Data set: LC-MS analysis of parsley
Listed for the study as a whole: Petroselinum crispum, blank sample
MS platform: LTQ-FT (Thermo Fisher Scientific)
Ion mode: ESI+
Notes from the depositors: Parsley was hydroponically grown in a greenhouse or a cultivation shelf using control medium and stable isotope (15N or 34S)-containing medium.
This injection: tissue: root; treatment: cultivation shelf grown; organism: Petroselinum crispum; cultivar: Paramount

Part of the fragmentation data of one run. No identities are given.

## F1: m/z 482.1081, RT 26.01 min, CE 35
[352.1290,999] | [353.1450,186] | [463.2316,70]

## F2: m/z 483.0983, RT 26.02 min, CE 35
[352.1596,346] | [353.1473,814] | [354.1159,999] | [464.2523,67] | [465.1831,78]

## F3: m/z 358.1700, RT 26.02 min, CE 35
[114.9442,62] | [150.1152,76] | [208.7975,146] | [226.0480,44] | [258.1249,80] | [258.8186,259] | [294.8476,999] | [334.7022,52] | [339.7869,237]

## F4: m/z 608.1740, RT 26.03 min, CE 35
[317.1858,277] | [446.2177,999] | [478.9948,72]

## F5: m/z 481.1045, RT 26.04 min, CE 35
[352.1058,999] | [463.2751,69]

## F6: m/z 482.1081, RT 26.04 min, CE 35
[352.1244,999] | [353.1329,233] | [463.2302,59]

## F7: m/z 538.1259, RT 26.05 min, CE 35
[231.1061,65] | [306.0764,104] | [317.1241,47] | [334.0712,999] | [409.1537,669] | [520.2552,111]

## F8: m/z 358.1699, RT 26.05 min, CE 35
[150.0340,70] | [208.9956,101] | [226.1455,56] | [258.0608,46] | [258.9237,329] | [294.3541,253] | [294.9675,999] | [339.0681,41] | [339.7933,81] | [340.6742,702]

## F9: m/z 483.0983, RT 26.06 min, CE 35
[352.1647,417] | [353.1682,849] | [354.0995,999] | [464.2227,99] | [465.1942,86]

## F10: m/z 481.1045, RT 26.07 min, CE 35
[352.1272,999] | [463.3140,71]

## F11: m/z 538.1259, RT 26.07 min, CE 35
[231.0439,71] | [306.1384,131] | [317.1346,54] | [334.0507,999] | [409.1136,739] | [520.2864,124]

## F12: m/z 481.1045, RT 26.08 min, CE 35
[352.1237,999] | [353.1226,161] | [463.2149,68]

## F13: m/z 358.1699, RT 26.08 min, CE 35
[115.0059,93] | [149.9937,76] | [179.0078,48] | [209.0286,134] | [226.0936,86] | [258.1030,78] | [258.9393,424] | [295.1132,999] | [312.2050,41] | [339.2006,64]

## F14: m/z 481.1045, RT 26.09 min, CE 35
[352.1750,457] | [353.1837,999] | [354.1483,839] | [464.1841,103] | [465.2572,78]

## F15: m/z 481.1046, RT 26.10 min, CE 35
[352.0998,999] | [463.2687,67]

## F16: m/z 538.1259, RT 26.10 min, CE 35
[231.1416,64] | [306.1368,120] | [317.1076,53] | [334.0390,999] | [409.0878,683] | [520.2098,93]

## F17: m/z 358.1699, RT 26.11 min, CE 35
[114.9249,85] | [208.8392,105] | [258.1053,76] | [258.8823,282] | [294.8638,999] | [339.2445,56] | [340.3984,449] | [341.0513,206]

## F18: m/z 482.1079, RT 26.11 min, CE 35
[352.1081,999] | [353.1393,228] | [463.2454,61]

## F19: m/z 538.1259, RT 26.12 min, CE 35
[231.0959,64] | [306.0604,112] | [307.1500,43] | [334.0633,999] | [335.0690,364] | [409.1418,840] | [410.1210,314] | [520.2442,116] | [521.2690,77]

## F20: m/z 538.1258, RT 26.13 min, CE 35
[231.1377,70] | [306.1837,116] | [317.1151,49] | [334.0594,999] | [409.1758,700] | [520.2435,117]

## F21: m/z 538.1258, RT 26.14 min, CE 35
[231.0747,59] | [306.0913,91] | [317.0654,43] | [334.0525,999] | [335.0792,249] | [409.1385,806] | [410.1219,239] | [520.2283,95] | [521.2357,61]

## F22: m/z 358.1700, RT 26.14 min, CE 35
[114.9297,85] | [150.0467,76] | [208.8864,168] | [226.0957,66] | [258.2086,149] | [258.9384,307] | [295.0319,999] | [340.6806,904]

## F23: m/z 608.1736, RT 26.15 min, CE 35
[317.1626,289] | [446.1935,999] | [479.1263,62]

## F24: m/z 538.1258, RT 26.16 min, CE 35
[231.1347,69] | [306.0853,119] | [317.0888,65] | [334.0390,999] | [409.1260,707] | [520.2343,107]

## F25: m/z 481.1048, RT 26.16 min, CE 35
[352.0971,999] | [463.1523,71]

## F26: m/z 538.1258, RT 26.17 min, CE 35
[231.0421,54] | [306.0681,110] | [317.0661,51] | [334.0532,999] | [335.0635,216] | [409.0963,881] | [410.1345,165] | [520.2109,115] | [521.2972,45]

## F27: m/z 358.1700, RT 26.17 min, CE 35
[114.9481,70] | [150.1047,54] | [226.0953,109] | [258.0649,70] | [258.7274,341] | [295.0919,999] | [339.4046,161] | [340.1070,120] | [340.7099,902] | [349.0084,52]

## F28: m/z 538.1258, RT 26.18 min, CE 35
[307.0933,85] | [308.1450,99] | [334.0397,633] | [335.0862,906] | [336.0679,828] | [409.1445,353] | [410.1041,999] | [411.1495,631] | [521.2689,182] | [522.2543,101]

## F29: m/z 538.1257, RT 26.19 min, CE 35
[231.1518,66] | [306.0760,118] | [317.1201,44] | [334.0814,999] | [409.2316,702] | [520.2335,104]

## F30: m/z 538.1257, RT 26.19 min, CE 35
[231.0354,52] | [306.0643,102] | [317.0900,49] | [334.0720,999] | [335.0895,277] | [409.1220,823] | [410.1875,250] | [520.2665,108] | [521.2242,50]

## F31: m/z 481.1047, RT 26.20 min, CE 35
[352.1474,999] | [463.2249,78]

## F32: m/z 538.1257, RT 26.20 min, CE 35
[231.0710,56] | [308.1671,128] | [334.0493,501] | [335.0639,792] | [336.1419,999] | [409.1187,328] | [410.1213,784] | [411.1210,799] | [521.2502,165] | [522.3226,158]

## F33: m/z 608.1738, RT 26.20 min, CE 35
[317.1448,291] | [446.1567,999] | [479.2319,64]

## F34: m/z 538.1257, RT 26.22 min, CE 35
[231.1227,63] | [306.1112,114] | [317.1647,45] | [334.0804,999] | [409.1444,679] | [520.2287,112]

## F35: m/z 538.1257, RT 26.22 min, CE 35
[231.0576,62] | [306.0482,107] | [334.0681,999] | [335.0800,312] | [409.1312,875] | [410.1099,295] | [520.2164,122] | [521.3209,65]

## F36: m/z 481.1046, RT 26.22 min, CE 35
[352.1035,999] | [463.2045,75]

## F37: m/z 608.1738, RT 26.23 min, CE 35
[317.0638,326] | [446.1531,999] | [479.1874,70]

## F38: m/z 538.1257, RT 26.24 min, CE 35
[307.1159,69] | [308.2007,98] | [334.0688,372] | [335.0977,559] | [336.0923,999] | [409.1095,227] | [410.1357,522] | [411.1429,724] | [521.2282,95] | [522.1854,157]

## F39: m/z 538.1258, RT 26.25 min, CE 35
[231.0953,69] | [306.1353,127] | [317.0664,54] | [334.0433,999] | [409.1049,752] | [520.2460,116]

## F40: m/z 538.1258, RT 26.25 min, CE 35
[231.0735,58] | [306.0762,98] | [317.0901,44] | [334.0728,999] | [335.0632,390] | [409.1129,797] | [410.1498,284] | [520.2220,97] | [521.2377,71]

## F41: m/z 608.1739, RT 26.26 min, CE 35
[317.1667,306] | [446.1744,999] | [479.2324,67]

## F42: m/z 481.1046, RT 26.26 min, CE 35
[352.1089,999] | [463.2247,83]

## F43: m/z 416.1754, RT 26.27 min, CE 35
[151.9600,49] | [162.8605,52] | [320.1114,73] | [320.9495,553] | [338.3609,171] | [338.9875,999] | [397.9311,71] | [398.8528,91]

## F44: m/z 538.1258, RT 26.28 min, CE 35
[231.1008,68] | [306.1022,129] | [317.1361,46] | [334.0523,999] | [409.1010,697] | [520.3019,98]

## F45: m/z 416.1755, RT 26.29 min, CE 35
[162.8850,55] | [320.2607,82] | [320.9127,466] | [338.8650,999] | [398.8245,88]

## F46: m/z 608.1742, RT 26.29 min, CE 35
[317.1778,293] | [446.2515,999] | [479.2690,63]

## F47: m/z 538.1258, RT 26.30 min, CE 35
[231.1137,63] | [306.0919,105] | [317.0726,47] | [334.0549,999] | [335.0687,304] | [409.1242,897] | [410.2020,288] | [520.2744,117] | [521.2524,57]

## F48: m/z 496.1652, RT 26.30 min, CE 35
[162.9006,274] | [207.1233,165] | [249.0664,98] | [267.0272,700] | [302.8788,477] | [320.1960,98] | [320.9016,999] | [339.0532,442] | [356.1389,392] | [478.3952,146]

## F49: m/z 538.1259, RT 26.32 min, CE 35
[231.1358,65] | [306.1218,112] | [334.0793,999] | [409.1108,704] | [520.2296,115]

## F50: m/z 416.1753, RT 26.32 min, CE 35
[162.8919,54] | [222.8613,48] | [320.2329,101] | [321.0358,588] | [338.3241,189] | [338.9807,999] | [398.7215,149]

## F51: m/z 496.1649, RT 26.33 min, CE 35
[145.0182,132] | [162.8646,318] | [231.1761,125] | [249.1275,115] | [267.0676,935] | [303.0558,412] | [320.0244,251] | [320.8904,999] | [338.8543,593] | [356.0875,573]

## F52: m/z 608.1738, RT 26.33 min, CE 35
[317.0550,280] | [446.1549,999] | [479.0676,71]

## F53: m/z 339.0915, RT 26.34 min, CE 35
[145.0067,49] | [162.8842,178] | [176.8851,215] | [183.1419,78] | [219.0637,486] | [260.8819,66] | [303.1415,203] | [304.2798,398] | [320.2669,148] | [321.0448,999]

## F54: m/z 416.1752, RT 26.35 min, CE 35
[162.9692,50] | [320.8698,708] | [338.3522,217] | [338.9776,999] | [398.8448,112]

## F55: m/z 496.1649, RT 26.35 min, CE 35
[162.8853,269] | [207.0475,171] | [249.0811,135] | [266.9797,579] | [302.8487,453] | [320.2101,251] | [321.0231,999] | [338.3525,130] | [339.0379,399] | [356.1873,435]

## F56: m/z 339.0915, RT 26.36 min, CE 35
[158.9979,74] | [162.9250,205] | [177.1053,175] | [183.1466,95] | [219.1635,376] | [285.0012,65] | [303.1805,169] | [304.1562,341] | [320.2524,210] | [321.0735,999]

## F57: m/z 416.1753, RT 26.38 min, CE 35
[320.1866,97] | [320.9590,479] | [338.8504,999] | [398.1325,40] | [398.8955,64]

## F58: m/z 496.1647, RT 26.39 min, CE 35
[162.9022,302] | [207.0672,196] | [231.1776,129] | [249.1029,198] | [267.0548,671] | [302.8874,501] | [320.2977,207] | [320.9261,999] | [339.0768,397] | [356.1809,568]

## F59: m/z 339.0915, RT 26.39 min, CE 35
[159.0822,66] | [162.9501,220] | [177.0771,328] | [183.0884,117] | [219.1200,608] | [279.0909,89] | [285.1583,93] | [303.1457,230] | [304.2890,544] | [321.2338,999]

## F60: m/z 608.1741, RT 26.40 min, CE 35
[317.0424,241] | [446.2491,999] | [479.1331,89] | [590.1903,46]

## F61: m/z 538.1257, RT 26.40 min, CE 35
[231.1389,56] | [306.1329,136] | [317.1704,58] | [334.0985,999] | [409.0854,730] | [520.2992,134]

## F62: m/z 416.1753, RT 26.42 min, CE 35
[162.9571,62] | [320.2106,104] | [320.9200,498] | [338.2432,147] | [338.9450,999] | [398.7587,129]

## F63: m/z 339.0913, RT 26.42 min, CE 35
[177.0262,137] | [183.1005,100] | [201.1491,55] | [219.1738,687] | [255.2016,52] | [261.0323,68] | [285.2649,90] | [303.1533,273] | [304.1857,400] | [321.1042,999]

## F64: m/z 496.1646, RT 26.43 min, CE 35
[163.0061,225] | [207.0035,185] | [249.0892,151] | [267.1187,794] | [303.0162,388] | [320.3302,318] | [321.0231,999] | [338.9340,578] | [356.0947,541] | [478.5517,156]

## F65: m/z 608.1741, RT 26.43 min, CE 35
[317.0837,282] | [446.1501,999] | [479.0150,71]

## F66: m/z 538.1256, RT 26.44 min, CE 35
[231.1591,78] | [306.1258,130] | [317.1123,50] | [334.0860,999] | [409.1371,821] | [520.2511,134]

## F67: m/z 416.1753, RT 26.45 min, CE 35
[162.8973,71] | [222.9182,46] | [320.2167,138] | [320.9445,657] | [339.1290,999]

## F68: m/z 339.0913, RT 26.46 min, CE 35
[160.1265,70] | [162.8522,94] | [177.0149,249] | [183.1514,142] | [219.1830,363] | [250.1893,77] | [303.0429,207] | [304.2431,363] | [320.3865,183] | [321.0975,999]

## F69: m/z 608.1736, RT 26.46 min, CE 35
[317.1018,329] | [446.1667,999] | [479.0678,84]

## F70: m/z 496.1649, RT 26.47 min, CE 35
[162.8986,437] | [207.0487,149] | [267.0420,839] | [284.1974,155] | [302.9131,728] | [320.3306,351] | [321.0168,999] | [339.0228,552] | [356.1874,575] | [363.2868,161]

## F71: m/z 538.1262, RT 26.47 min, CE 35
[231.1874,66] | [306.0997,116] | [317.1358,41] | [334.0991,999] | [409.1511,793] | [520.2989,122]

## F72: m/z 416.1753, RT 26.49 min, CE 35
[163.0008,49] | [320.3687,114] | [320.9856,432] | [338.8323,999]

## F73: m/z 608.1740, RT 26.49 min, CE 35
[317.0858,293] | [446.1881,999] | [479.0690,70]

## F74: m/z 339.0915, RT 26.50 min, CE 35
[162.8232,72] | [176.9115,195] | [183.1469,86] | [219.1782,274] | [260.8691,83] | [292.9631,92] | [303.1595,212] | [304.3085,290] | [320.2990,138] | [321.1715,999]

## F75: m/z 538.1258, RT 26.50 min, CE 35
[231.2135,59] | [306.2231,119] | [317.0695,50] | [334.0942,999] | [409.1049,695] | [520.2137,155]

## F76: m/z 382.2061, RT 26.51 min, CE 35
[149.0158,405] | [167.0366,984] | [213.1011,999] | [292.2759,233] | [293.0743,367] | [307.2709,364] | [328.7603,190] | [347.1191,530] | [364.2886,631] | [372.4338,278]

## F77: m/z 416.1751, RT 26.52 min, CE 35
[162.9625,51] | [302.8882,57] | [320.2443,102] | [321.0356,531] | [338.9153,999] | [398.1005,71] | [398.9445,60]

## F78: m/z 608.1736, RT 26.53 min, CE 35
[317.1355,304] | [446.2085,999] | [479.2387,80]

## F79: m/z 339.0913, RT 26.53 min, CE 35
[176.9418,118] | [202.0250,79] | [219.1671,287] | [293.1028,77] | [298.2383,121] | [302.9434,216] | [304.2597,216] | [320.3282,218] | [321.0588,999] | [322.1179,127]

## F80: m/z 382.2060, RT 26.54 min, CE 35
[149.0720,563] | [166.9634,999] | [213.1298,709] | [293.2220,438] | [306.1576,289] | [307.2699,333] | [329.1440,244] | [336.2540,206] | [364.6859,263] | [372.9413,396]

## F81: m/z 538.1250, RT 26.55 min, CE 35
[231.1629,74] | [306.1591,152] | [317.2059,74] | [334.0398,999] | [409.0994,706] | [520.2784,122]

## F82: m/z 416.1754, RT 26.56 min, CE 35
[162.9401,43] | [302.8259,57] | [320.8758,636] | [338.9115,999] | [398.8922,62]

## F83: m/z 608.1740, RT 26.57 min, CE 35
[317.1333,238] | [446.1885,999] | [479.0272,76] | [590.3488,48]

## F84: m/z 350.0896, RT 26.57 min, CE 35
[169.9730,124] | [187.9759,999]

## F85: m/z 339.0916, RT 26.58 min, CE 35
[162.9477,188] | [219.0480,179] | [267.1756,202] | [279.0556,126] | [292.9933,116] | [295.0870,113] | [298.0663,195] | [302.9474,192] | [304.2226,226] | [321.2932,999]

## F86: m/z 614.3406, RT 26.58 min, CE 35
[265.9869,466] | [329.8651,478] | [414.3113,593] | [415.8524,624] | [485.2926,584] | [512.1962,513] | [512.8464,622] | [544.6123,704] | [564.1108,527] | [596.1586,999]

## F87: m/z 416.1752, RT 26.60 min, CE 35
[162.8878,45] | [302.8925,47] | [320.8745,607] | [338.8538,999] | [398.7486,57]

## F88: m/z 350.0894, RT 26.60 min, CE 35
[170.0030,139] | [187.9916,999]

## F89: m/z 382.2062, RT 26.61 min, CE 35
[149.1095,411] | [167.0675,999] | [213.1653,449] | [292.9136,262] | [307.3762,155] | [328.6857,193] | [346.7658,571] | [363.3807,215] | [364.2852,210] | [365.0556,150]

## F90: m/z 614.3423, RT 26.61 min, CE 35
[452.0455,292] | [453.1884,250] | [482.1863,216] | [484.4654,234] | [514.4025,202] | [550.6718,239] | [562.5559,402] | [570.1835,307] | [596.2347,999] | [600.1597,923]

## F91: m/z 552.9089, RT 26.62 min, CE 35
[261.0339,204] | [318.1709,117] | [363.3024,218] | [389.2218,417] | [390.2092,999] | [391.3546,120] | [423.1857,92] | [507.1540,159] | [534.2324,183] | [535.3347,185]

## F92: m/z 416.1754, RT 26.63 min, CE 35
[162.9587,78] | [302.8859,60] | [320.1023,136] | [320.9714,720] | [338.3298,193] | [339.0471,999]

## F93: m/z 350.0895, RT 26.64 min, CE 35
[169.9991,125] | [188.0724,999]

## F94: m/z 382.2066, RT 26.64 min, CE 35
[149.0770,290] | [167.0762,999] | [213.1796,348] | [293.0645,207] | [307.3089,120] | [329.0771,118] | [346.9442,212] | [363.3128,263] | [364.1409,293] | [365.0353,185]

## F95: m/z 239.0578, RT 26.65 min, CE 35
[101.0537,51] | [132.9407,57] | [221.0400,999]

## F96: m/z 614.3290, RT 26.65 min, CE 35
[378.1413,99] | [455.3730,100] | [506.1956,139] | [512.5798,120] | [541.0698,104] | [570.0212,98] | [587.0160,181] | [595.5715,216] | [596.4512,999] | [606.1026,300]

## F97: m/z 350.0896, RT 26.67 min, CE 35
[169.9883,127] | [187.9825,999]

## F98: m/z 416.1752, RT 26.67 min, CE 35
[162.9714,45] | [302.9443,45] | [320.1666,117] | [320.9383,643] | [338.3317,201] | [338.9922,999] | [398.2610,74] | [398.9547,94]

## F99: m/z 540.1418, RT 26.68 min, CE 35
[308.2103,114] | [336.1035,391] | [411.1918,999] | [465.1107,125] | [522.3858,101]

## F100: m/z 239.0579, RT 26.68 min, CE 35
[100.9502,51] | [132.9886,54] | [220.9991,999]
